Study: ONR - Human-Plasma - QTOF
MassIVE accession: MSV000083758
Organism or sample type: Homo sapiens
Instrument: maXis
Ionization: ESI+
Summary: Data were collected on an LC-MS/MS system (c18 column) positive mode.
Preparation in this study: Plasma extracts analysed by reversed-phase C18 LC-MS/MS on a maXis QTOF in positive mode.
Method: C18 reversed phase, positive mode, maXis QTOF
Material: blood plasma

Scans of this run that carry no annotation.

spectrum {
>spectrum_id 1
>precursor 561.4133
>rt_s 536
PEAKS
561.4135 -- 100
559.4159 -- 26
301.2119 -- 3
181.0816 -- 3
559.5278 -- 3
209.0794 -- 3
255.1204 -- 3
137.0576 -- 3
269.1325 -- 3
559.3597 -- 2
559.1284 -- 2
123.0414 -- 2
197.0779 -- 2
165.0535 -- 2
195.0978 -- 2
543.4017 -- 2
339.2485 -- 2
544.4158 -- 2
}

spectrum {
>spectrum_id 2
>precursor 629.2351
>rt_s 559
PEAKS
331.1030 -- 100
343.1023 -- 35
332.1062 -- 22
629.2319 -- 6
344.1048 -- 6
333.1093 -- 3
299.1127 -- 2
317.1190 -- 2
345.1133 -- 1
314.0977 -- 1
626.9259 -- 1
137.0978 -- 1
97.0655 -- 1
}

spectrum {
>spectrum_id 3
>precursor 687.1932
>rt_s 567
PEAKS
651.2146 -- 100
331.1032 -- 45
652.2148 -- 28
343.1012 -- 26
353.0843 -- 25
643.1895 -- 18
365.0833 -- 16
591.1450 -- 16
344.1031 -- 10
592.1428 -- 8
309.1197 -- 7
653.2276 -- 7
645.1877 -- 6
671.1552 -- 6
654.1451 -- 6
653.1450 -- 6
332.1064 -- 5
644.1840 -- 5
}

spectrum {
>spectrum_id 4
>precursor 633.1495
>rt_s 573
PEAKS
633.1490 -- 100
357.0675 -- 11
223.0641 -- 6
355.0701 -- 5
356.0714 -- 4
358.0706 -- 4
225.0408 -- 3
224.0650 -- 2
299.0685 -- 2
343.0151 -- 2
300.0662 -- 2
359.0294 -- 2
268.9950 -- 2
287.0069 -- 2
361.0270 -- 2
181.0860 -- 2
283.0493 -- 2
344.1035 -- 2
}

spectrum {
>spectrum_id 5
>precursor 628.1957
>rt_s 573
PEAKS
355.0698 -- 100
223.0625 -- 56
331.1032 -- 48
285.0102 -- 38
299.0619 -- 31
356.0710 -- 31
281.0514 -- 24
225.0426 -- 24
357.0674 -- 23
359.0253 -- 20
371.1005 -- 20
267.0006 -- 16
300.0607 -- 14
343.1021 -- 13
224.0639 -- 11
341.0144 -- 11
73.0479 -- 9
429.0896 -- 8
}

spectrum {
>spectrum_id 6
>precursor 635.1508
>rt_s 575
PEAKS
633.1487 -- 100
635.1494 -- 48
283.2639 -- 10
311.2935 -- 9
140.0681 -- 4
200.8616 -- 3
267.1237 -- 3
633.4400 -- 3
}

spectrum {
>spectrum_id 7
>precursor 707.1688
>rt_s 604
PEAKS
707.1689 -- 100
355.0711 -- 11
357.0681 -- 7
356.0716 -- 5
223.0639 -- 4
285.0080 -- 4
299.0646 -- 4
343.0138 -- 4
301.0587 -- 3
224.0616 -- 3
373.0999 -- 3
359.0284 -- 3
358.0712 -- 3
281.0526 -- 2
286.0083 -- 2
361.0271 -- 2
225.0484 -- 2
360.0325 -- 2
}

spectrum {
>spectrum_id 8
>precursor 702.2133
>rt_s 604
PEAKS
355.0696 -- 100
223.0627 -- 37
359.0286 -- 35
299.0611 -- 33
356.0698 -- 30
429.0895 -- 27
357.0670 -- 25
285.0117 -- 25
371.0982 -- 23
341.0166 -- 19
281.0526 -- 15
267.0006 -- 15
225.0453 -- 15
297.0824 -- 12
300.0616 -- 10
286.0132 -- 10
301.0610 -- 9
372.1021 -- 9
}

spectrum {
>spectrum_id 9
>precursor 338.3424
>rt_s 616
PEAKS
184.8894 -- 100
109.1002 -- 73
102.0928 -- 55
93.0693 -- 54
209.0793 -- 50
338.3387 -- 50
137.0957 -- 47
}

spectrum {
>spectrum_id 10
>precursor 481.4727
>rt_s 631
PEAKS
226.2157 -- 100
282.2792 -- 97
283.2833 -- 30
198.1844 -- 16
227.2202 -- 15
281.2919 -- 14
225.2343 -- 11
310.3129 -- 9
163.0722 -- 8
299.3019 -- 8
479.2416 -- 8
209.0770 -- 7
123.0824 -- 6
177.0908 -- 6
184.8884 -- 6
293.1608 -- 5
}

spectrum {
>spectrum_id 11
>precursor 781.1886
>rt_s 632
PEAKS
781.1882 -- 100
355.0705 -- 12
356.0695 -- 7
357.0695 -- 7
299.0632 -- 6
223.0642 -- 5
301.0607 -- 4
225.0410 -- 4
341.0155 -- 4
372.1021 -- 4
343.0094 -- 3
361.0334 -- 3
358.0702 -- 3
123.0411 -- 3
360.0339 -- 3
149.0441 -- 3
73.0472 -- 3
373.0995 -- 3
}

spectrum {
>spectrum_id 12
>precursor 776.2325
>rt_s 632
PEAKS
355.0695 -- 100
356.0713 -- 47
299.0603 -- 45
371.0999 -- 40
359.0309 -- 36
223.0623 -- 34
285.0115 -- 28
281.0525 -- 21
341.0192 -- 19
357.0687 -- 19
429.0895 -- 18
360.0282 -- 15
300.0630 -- 13
372.0970 -- 13
297.0829 -- 11
373.0971 -- 11
361.0264 -- 9
225.0438 -- 9
}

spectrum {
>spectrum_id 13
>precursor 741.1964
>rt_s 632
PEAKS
299.0612 -- 100
281.0510 -- 55
359.0281 -- 44
149.0447 -- 40
341.0164 -- 33
415.0384 -- 29
300.0622 -- 29
167.0551 -- 26
355.0713 -- 26
239.0941 -- 24
225.0416 -- 17
147.0647 -- 17
301.0593 -- 17
221.0839 -- 15
360.0284 -- 13
344.9742 -- 12
416.0411 -- 11
361.0226 -- 11
}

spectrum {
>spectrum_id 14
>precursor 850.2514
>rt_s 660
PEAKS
355.0705 -- 100
371.1024 -- 39
356.0704 -- 32
429.0902 -- 29
299.0609 -- 26
357.0686 -- 22
359.0298 -- 21
285.0103 -- 16
223.0641 -- 15
281.0498 -- 14
341.0192 -- 11
372.0996 -- 11
373.0924 -- 10
300.0598 -- 9
430.0925 -- 9
360.0297 -- 8
445.1185 -- 8
297.0817 -- 7
}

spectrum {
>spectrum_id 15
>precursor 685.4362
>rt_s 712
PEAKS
685.4365 -- 100
}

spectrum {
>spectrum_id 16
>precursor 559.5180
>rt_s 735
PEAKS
559.5181 -- 100
123.0407 -- 10
557.3639 -- 5
197.0755 -- 5
137.0594 -- 4
557.4078 -- 4
193.0848 -- 4
251.1245 -- 4
181.0901 -- 3
329.1664 -- 3
235.1298 -- 3
179.1068 -- 3
281.1384 -- 3
132.9845 -- 3
225.0749 -- 3
195.0971 -- 3
297.1319 -- 3
313.1617 -- 3
}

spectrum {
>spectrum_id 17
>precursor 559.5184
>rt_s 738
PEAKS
559.5206 -- 100
123.0423 -- 11
197.0801 -- 7
181.0843 -- 5
557.2919 -- 5
255.1235 -- 5
195.0978 -- 4
369.1925 -- 4
193.0838 -- 4
556.2855 -- 4
557.4065 -- 3
287.1277 -- 3
221.1095 -- 3
557.3602 -- 3
319.1182 -- 3
423.2382 -- 3
223.0930 -- 3
267.1202 -- 3
}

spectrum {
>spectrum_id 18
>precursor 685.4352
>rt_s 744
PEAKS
685.4382 -- 100
123.0407 -- 16
237.1105 -- 14
683.6252 -- 13
683.4244 -- 13
197.0778 -- 13
195.0964 -- 9
137.0580 -- 8
181.0838 -- 8
295.1556 -- 8
191.0709 -- 8
683.4714 -- 7
183.0616 -- 7
267.1192 -- 7
158.9617 -- 7
209.0757 -- 7
235.1322 -- 7
253.1078 -- 6
}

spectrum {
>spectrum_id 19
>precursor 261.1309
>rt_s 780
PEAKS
261.1306 -- 100
220.1692 -- 4
189.0902 -- 3
119.0497 -- 3
179.1067 -- 3
259.1166 -- 2
}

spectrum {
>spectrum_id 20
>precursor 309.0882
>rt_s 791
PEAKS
268.0614 -- 100
229.0150 -- 52
228.0200 -- 36
227.0355 -- 29
270.0589 -- 29
186.9948 -- 24
231.0127 -- 19
210.0102 -- 17
230.0159 -- 17
239.0106 -- 16
188.9890 -- 16
211.0039 -- 14
245.0455 -- 14
238.0154 -- 12
196.9881 -- 11
204.0199 -- 10
144.9820 -- 9
212.0059 -- 9
}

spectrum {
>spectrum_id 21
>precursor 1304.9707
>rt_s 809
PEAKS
701.9626 -- 100
703.9575 -- 61
683.9600 -- 27
1304.9810 -- 20
711.9596 -- 16
713.9529 -- 12
702.9633 -- 11
622.0290 -- 9
685.9464 -- 8
602.0303 -- 7
684.9474 -- 7
704.9568 -- 5
681.9703 -- 5
230.8864 -- 5
}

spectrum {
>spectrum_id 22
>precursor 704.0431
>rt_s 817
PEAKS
644.0086 -- 100
645.0175 -- 16
622.0360 -- 11
602.0125 -- 5
}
